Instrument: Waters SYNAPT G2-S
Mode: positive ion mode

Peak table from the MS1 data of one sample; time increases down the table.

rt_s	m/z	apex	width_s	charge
374	770.078	2.1e2	6	-
375	287.088	1.2e2	2	-
376	126.093	1.6e2	3	-
378	136.081	3.7e2	4	-
378	170.150	3.1e2	3	-
378	102.989	2.4e2	4	-
378	154.144	1.6e2	7	-
379	410.041	2.0e2	4	-
379	83.068	1.6e2	7	-
379	327.217	2.5e2	4	-
379	365.119	2.3e2	4	-
379	85.015	1.0e2	5	-
380	769.119	3.2e2	6	-
380	139.146	1.7e2	4	-
380	341.109	1.6e2	7	-
381	139.070	1.3e2	6	-
381	101.029	1.7e2	3	-
382	126.043	2.5e2	15	-
382	850.145	1.7e2	4	-
382	283.193	9.1e1	5	-
383	111.112	3.7e2	4	-
383	197.148	1.7e2	9	-
383	161.118	1.6e2	8	-
383	129.124	9.1e1	6	-
384	403.551	2.3e2	11	-
384	126.042	1.7e2	4	-
384	354.257	2.6e2	9	-
385	688.149	2.6e2	7	-
385	338.264	1.2e2	6	-
385	183.134	3.9e2	8	-
385	149.045	3.9e2	4	-
385	125.045	2.2e2	2	-
385	380.132	1.8e2	4	-
386	327.217	4.4e2	3	-
386	187.165	2.4e2	18	-
386	354.253	3.2e2	8	-
386	172.964	1.6e2	4	-
387	388.267	3.9e2	9	-
387	365.123	2.9e2	6	-
387	301.092	2.0e2	7	-
387	348.086	1.8e2	5	-
388	518.207	3.5e2	10	-
388	327.222	2.4e2	3	-
388	349.198	1.4e2	6	-
388	271.220	3.3e2	4	-
388	139.143	2.4e2	6	-
388	429.050	2.2e2	5	-
388	393.223	1.7e2	6	-
391	105.054	2.0e2	10	-
391	790.091	1.4e2	6	-
391	261.145	3.5e2	6	-
391	204.107	2.2e2	14	-
391	177.147	2.1e2	12	-
391	426.587	1.5e2	5	-
393	199.202	3.5e2	4	-
393	508.009	3.0e2	8	-
393	238.162	2.3e2	6	-
393	371.243	2.7e2	6	-
393	1034.354	2.2e2	8	-
394	426.605	4.0e2	6	-
394	769.114	3.7e2	10	-
394	455.561	1.7e2	4	-
394	385.078	1.6e2	5	-
394	139.071	1.3e2	3	-
394	241.007	3.3e2	3	-
394	872.129	3.3e2	3	-
394	852.160	2.9e2	6	-
394	157.063	2.5e2	5	-
394	149.045	2.5e2	4	-
394	688.157	1.5e2	10	-
395	157.997	1.6e2	8	-
395	852.175	1.5e2	4	-
396	673.224	3.0e2	6	-
396	366.155	3.2e2	5	-
396	195.142	1.8e2	6	-
396	528.369	1.7e2	5	-
396	219.078	8.2e1	5	-
397	172.963	1.1e2	3	-
397	418.587	1.8e2	5	-
397	852.144	1.5e2	3	-
398	403.553	2.1e2	5	-
398	510.697	1.8e2	9	-
398	365.119	1.7e2	3	-
399	759.216	3.8e2	3	-
399	99.999	2.2e2	16	-
399	177.150	1.8e2	4	-
400	261.149	4.1e2	3	-
400	241.009	2.0e2	7	-
401	759.228	2.8e2	4	-
401	158.034	2.1e2	6	-
401	427.146	1.3e2	9	-
403	105.054	2.0e2	5	-
403	429.050	1.6e2	6	-
403	84.019	1.2e2	9	-
403	416.273	9.0e1	4	-
404	199.202	2.5e2	4	-
404	126.043	2.2e2	4	-
404	759.218	2.3e2	2	-
404	177.149	1.2e2	2	-
405	261.147	3.5e2	21	-
